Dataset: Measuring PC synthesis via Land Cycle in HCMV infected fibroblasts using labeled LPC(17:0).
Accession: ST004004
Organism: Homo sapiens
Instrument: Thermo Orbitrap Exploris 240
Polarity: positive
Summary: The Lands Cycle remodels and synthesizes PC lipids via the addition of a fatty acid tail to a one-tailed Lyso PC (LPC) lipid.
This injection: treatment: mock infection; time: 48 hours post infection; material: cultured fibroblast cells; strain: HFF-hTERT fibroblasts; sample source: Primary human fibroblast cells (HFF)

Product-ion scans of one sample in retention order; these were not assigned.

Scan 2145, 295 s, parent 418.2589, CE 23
```
418.3889[100]
```

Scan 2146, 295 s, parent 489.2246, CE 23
```
489.2256[100]
202.0880[3]
400.9844[3]
149.0224[2]
```

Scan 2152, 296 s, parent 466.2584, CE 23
```
446.8138[100]
86.0461[90]
85.1073[89]
187.1907[89]
405.8989[89]
184.2048[88]
233.1210[87]
```

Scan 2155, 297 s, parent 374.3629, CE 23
```
374.3625[100]
326.3409[1]
```

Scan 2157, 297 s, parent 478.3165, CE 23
```
146.9813[100]
177.1966[87]
99.0915[84]
55.8950[73]
```

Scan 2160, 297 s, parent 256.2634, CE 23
```
256.2635[100]
```

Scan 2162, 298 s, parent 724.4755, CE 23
```
184.0733[100]
690.4683[47]
563.3584[20]
675.4440[8]
647.4512[6]
637.3483[4]
576.3658[4]
632.4299[4]
228.9739[4]
104.1071[3]
409.8705[3]
363.9339[3]
456.2516[3]
88.9782[3]
505.3079[3]
95.9858[3]
```

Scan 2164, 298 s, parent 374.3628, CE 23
```
374.3630[100]
122.0810[34]
88.9781[27]
82.9771[22]
129.1321[21]
53.9177[20]
218.2193[20]
```

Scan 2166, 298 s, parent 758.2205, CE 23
```
299.0616[100]
429.0885[64]
503.1069[58]
415.0366[51]
359.0278[44]
355.0696[43]
281.0506[39]
102.1277[17]
239.0949[14]
221.0850[12]
341.0179[10]
225.0435[10]
184.0736[9]
149.0451[9]
758.2205[7]
299.0405[6]
167.0553[5]
344.9756[5]
```

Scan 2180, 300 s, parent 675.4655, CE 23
```
184.0733[100]
185.0770[3]
228.9648[3]
630.3076[3]
238.9737[2]
633.9700[2]
148.1083[2]
```

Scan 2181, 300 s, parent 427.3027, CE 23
```
427.3030[100]
324.3256[20]
228.9630[3]
124.0749[2]
350.7238[2]
80.8784[2]
286.2899[2]
231.9577[2]
68.9245[2]
154.8678[2]
```

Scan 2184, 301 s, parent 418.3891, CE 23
```
418.3895[100]
363.1718[4]
400.3612[1]
235.0613[1]
88.9782[1]
```

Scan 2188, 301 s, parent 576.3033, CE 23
```
576.3033[100]
184.0735[11]
515.2502[3]
167.9793[2]
102.1278[2]
325.8581[1]
533.2651[1]
```

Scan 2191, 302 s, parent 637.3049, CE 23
```
581.2420[100]
637.3043[73]
525.1796[11]
184.0732[7]
582.2454[1]
```

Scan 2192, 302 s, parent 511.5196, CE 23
```
104.1069[100]
184.0732[85]
493.3483[45]
105.1104[23]
185.0766[19]
202.0659[17]
228.9610[10]
88.9781[9]
391.3216[8]
380.3212[8]
139.8601[8]
137.8689[8]
```

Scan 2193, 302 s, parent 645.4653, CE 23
```
177.1128[100]
184.0732[56]
228.9628[52]
357.3388[46]
353.6721[42]
392.2097[37]
```

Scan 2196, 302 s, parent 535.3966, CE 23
```
535.3965[100]
369.2984[1]
202.0896[1]
184.0736[1]
```

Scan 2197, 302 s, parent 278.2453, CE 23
```
278.2452[100]
228.9635[4]
98.9194[4]
107.0769[3]
184.8126[3]
104.8494[3]
```

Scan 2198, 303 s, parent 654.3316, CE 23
```
184.0732[100]
405.9038[8]
498.8333[8]
396.0227[7]
```

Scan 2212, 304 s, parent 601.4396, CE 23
```
133.0862[100]
89.0598[83]
202.0895[79]
533.0984[74]
184.0733[60]
198.9785[51]
440.1941[48]
218.0293[46]
```

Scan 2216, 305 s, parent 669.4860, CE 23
```
184.0733[100]
669.4852[51]
202.0896[2]
185.0771[2]
103.9580[1]
87.0732[1]
237.0728[1]
349.0407[1]
357.3771[1]
102.8984[1]
548.9911[1]
369.7307[1]
```

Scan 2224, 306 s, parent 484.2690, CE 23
```
484.2759[100]
202.0894[19]
467.3584[15]
66.9131[10]
89.0597[10]
97.1187[9]
353.3563[9]
180.0300[9]
```

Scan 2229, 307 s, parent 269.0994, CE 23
```
269.0994[100]
202.0895[3]
251.2003[3]
80.0932[2]
52.9269[1]
193.7963[1]
```

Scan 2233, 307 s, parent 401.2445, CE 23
```
401.2445[100]
239.2372[1]
145.0476[1]
270.3156[1]
288.0971[1]
357.3210[1]
137.1205[1]
```

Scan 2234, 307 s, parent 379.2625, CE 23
```
379.2620[100]
61.0636[1]
177.0961[1]
```

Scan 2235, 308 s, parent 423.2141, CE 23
```
423.2143[100]
192.9002[2]
156.9952[2]
224.2342[2]
331.0914[2]
```

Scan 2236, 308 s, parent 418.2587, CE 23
```
200.2503[100]
141.0373[92]
```

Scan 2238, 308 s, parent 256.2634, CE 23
```
256.2633[100]
```

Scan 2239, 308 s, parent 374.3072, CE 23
```
374.3625[100]
```

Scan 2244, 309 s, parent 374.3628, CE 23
```
374.3625[100]
326.3414[1]
```

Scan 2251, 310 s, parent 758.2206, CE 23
```
299.0619[100]
503.1075[74]
429.0889[69]
281.0511[49]
415.0368[45]
355.0706[45]
359.0288[33]
239.0954[20]
221.0842[13]
341.0182[13]
149.0450[12]
167.0561[12]
184.0735[12]
228.9680[7]
225.0437[7]
88.9787[7]
401.2447[6]
117.9725[5]
```

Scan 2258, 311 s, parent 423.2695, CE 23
```
423.2706[100]
202.0895[2]
127.1187[2]
236.1233[2]
288.1158[1]
228.9662[1]
174.8201[1]
```

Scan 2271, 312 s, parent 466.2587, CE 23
```
409.3291[100]
65.8889[98]
86.9415[86]
```

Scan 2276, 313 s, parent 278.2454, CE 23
```
278.2454[100]
86.9433[8]
124.1298[8]
114.1409[8]
141.0148[8]
74.9208[8]
212.1396[8]
58.0417[8]
```

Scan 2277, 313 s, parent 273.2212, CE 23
```
273.2209[100]
228.9650[3]
```

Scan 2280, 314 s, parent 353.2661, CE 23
```
353.2661[100]
202.0660[1]
```

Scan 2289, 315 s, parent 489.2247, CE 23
```
489.2246[100]
88.9783[4]
202.0894[4]
400.9850[4]
228.9663[3]
237.1257[2]
62.0516[2]
187.9768[2]
```

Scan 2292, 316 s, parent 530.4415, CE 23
```
104.1070[100]
202.0895[86]
184.0734[61]
228.9679[52]
512.3955[50]
266.1750[49]
298.0400[47]
62.0482[43]
129.0377[43]
288.0215[40]
361.6912[37]
```

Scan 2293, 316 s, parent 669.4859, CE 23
```
184.0733[100]
669.4850[45]
228.9639[3]
319.1612[2]
456.4370[2]
134.1102[2]
391.4180[2]
334.3624[2]
```

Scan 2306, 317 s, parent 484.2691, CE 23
```
484.2739[100]
467.3575[19]
428.2888[18]
250.1058[13]
214.2160[13]
468.7300[12]
347.0625[11]
377.4245[11]
352.4204[11]
306.0849[10]
465.7475[10]
78.9945[10]
201.0832[10]
147.1698[10]
64.0326[9]
```

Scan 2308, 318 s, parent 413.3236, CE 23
```
413.3232[100]
301.1406[3]
```

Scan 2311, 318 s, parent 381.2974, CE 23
```
381.2975[100]
227.9444[2]
151.8601[2]
62.0098[2]
139.9611[2]
158.9694[2]
320.1670[2]
169.1332[2]
```

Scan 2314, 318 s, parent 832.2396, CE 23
```
355.0701[100]
299.0620[38]
415.0370[25]
184.0740[23]
429.0891[19]
281.0510[16]
359.0302[15]
149.0451[14]
239.0953[14]
221.0850[12]
315.0358[10]
542.7554[9]
457.3755[9]
265.0985[9]
438.0163[9]
159.1492[8]
```

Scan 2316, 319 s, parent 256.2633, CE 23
```
256.2630[100]
```

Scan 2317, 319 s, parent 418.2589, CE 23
```
228.9628[100]
285.1022[70]
100.0456[60]
88.9782[56]
316.2860[54]
81.9914[53]
68.0605[53]
```

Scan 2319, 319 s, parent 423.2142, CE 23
```
423.2138[100]
103.9799[2]
357.3971[2]
378.8727[2]
297.9828[2]
213.1672[2]
80.0869[2]
293.7915[2]
71.0577[2]
```

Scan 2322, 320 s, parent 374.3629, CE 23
```
374.3625[100]
326.3414[1]
```

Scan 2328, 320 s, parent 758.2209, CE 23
```
299.0618[100]
429.0888[52]
503.1076[48]
355.0699[35]
359.0290[33]
415.0368[31]
281.0512[31]
239.0947[20]
221.0845[17]
167.0559[9]
149.0451[9]
341.0184[9]
184.0737[7]
299.0818[7]
225.0432[6]
295.1040[6]
475.0038[5]
344.9760[5]
```

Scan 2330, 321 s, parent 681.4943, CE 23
```
184.0734[100]
681.4846[76]
177.1122[52]
221.1386[43]
243.1519[28]
199.1258[22]
353.2170[17]
397.2447[15]
385.3682[12]
631.1685[11]
597.3367[11]
553.6474[10]
155.0988[10]
```

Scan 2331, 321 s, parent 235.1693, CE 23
```
235.1691[100]
228.9614[1]
```

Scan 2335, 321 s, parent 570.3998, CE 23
```
311.1127[100]
371.2276[37]
293.1022[35]
228.9632[24]
391.7941[21]
252.1955[20]
```

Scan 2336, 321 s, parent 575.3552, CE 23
```
575.3548[100]
463.2299[1]
245.0723[1]
291.2628[1]
113.8627[1]
101.0034[1]
```

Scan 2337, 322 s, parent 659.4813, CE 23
```
177.1125[100]
221.1389[58]
199.1256[36]
184.0736[24]
309.1908[17]
243.1519[16]
505.8137[14]
385.3309[14]
```

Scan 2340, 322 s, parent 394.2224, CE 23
```
109.0707[100]
123.9005[94]
```

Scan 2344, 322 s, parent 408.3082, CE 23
```
135.1550[100]
364.3142[99]
273.8954[93]
103.1147[93]
64.0864[77]
```

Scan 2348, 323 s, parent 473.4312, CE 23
```
228.9654[100]
152.0910[62]
223.0076[61]
```

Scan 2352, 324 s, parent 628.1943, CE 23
```
133.0858[100]
184.0731[88]
89.0597[65]
471.3929[45]
363.4272[42]
136.8781[42]
104.0350[40]
127.9534[36]
180.1063[35]
```

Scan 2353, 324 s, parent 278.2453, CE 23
```
278.2452[100]
202.0892[14]
170.8208[10]
95.9459[10]
82.0363[9]
142.8423[9]
126.0046[9]
210.7676[8]
53.0254[8]
58.0619[7]
110.8945[7]
```

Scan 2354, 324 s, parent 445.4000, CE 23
```
359.0289[100]
341.0175[93]
88.9782[61]
354.4342[57]
322.3697[53]
179.2305[51]
136.0493[45]
```

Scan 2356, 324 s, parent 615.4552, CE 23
```
133.0860[100]
177.1124[51]
221.1390[32]
265.1649[19]
199.1254[18]
341.3411[14]
430.0024[12]
243.1506[10]
322.3286[10]
199.1707[10]
448.3398[9]
151.1216[8]
```

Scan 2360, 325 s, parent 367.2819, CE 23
```
367.2820[100]
228.9686[3]
246.2197[2]
188.8255[2]
97.8909[2]
```

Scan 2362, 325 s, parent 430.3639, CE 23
```
360.0293[100]
361.0263[58]
311.2942[56]
342.0199[42]
73.0469[36]
88.9785[27]
76.9969[25]
77.1042[23]
```

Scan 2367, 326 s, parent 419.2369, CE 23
```
363.1716[100]
157.1170[29]
228.9709[28]
270.7963[27]
266.8213[27]
76.9113[26]
158.1142[26]
155.0116[25]
```

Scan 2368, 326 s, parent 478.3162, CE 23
```
68.9053[100]
185.1552[92]
129.0948[90]
149.0113[89]
199.1778[88]
176.7833[85]
91.9908[84]
230.1357[79]
```

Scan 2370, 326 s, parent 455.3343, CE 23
```
455.3341[100]
228.9691[1]
```

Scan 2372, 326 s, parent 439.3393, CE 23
```
439.3398[100]
228.9726[2]
51.9086[2]
319.3670[2]
291.7129[2]
353.2477[1]
175.7903[1]
332.7680[1]
81.9072[1]
```

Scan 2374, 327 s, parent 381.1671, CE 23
```
381.1674[100]
202.0778[16]
63.9650[2]
208.1640[2]
126.0179[2]
69.0417[2]
88.9783[2]
116.1066[2]
```

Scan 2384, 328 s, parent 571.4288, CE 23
```
202.0782[100]
133.0863[45]
221.1407[23]
177.1127[21]
228.9614[18]
489.0578[17]
119.9931[14]
```

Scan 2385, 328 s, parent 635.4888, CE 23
```
202.0779[100]
184.0733[98]
294.1322[57]
295.1391[45]
176.1438[37]
190.0870[28]
296.1468[23]
228.9675[21]
433.8044[19]
454.4591[19]
328.1225[18]
```

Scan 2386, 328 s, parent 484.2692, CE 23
```
484.2741[100]
202.0779[68]
428.2872[14]
467.3593[11]
351.8892[11]
425.6994[10]
312.0904[9]
```

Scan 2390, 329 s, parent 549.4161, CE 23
```
202.0772[100]
177.1124[26]
133.0858[24]
228.9653[21]
296.8229[13]
310.9865[13]
```

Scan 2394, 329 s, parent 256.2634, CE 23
```
256.2631[100]
```

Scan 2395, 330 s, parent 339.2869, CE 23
```
339.2868[100]
339.1548[1]
```

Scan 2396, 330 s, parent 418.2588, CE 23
```
274.2245[100]
329.0863[60]
111.0098[56]
83.0627[50]
```
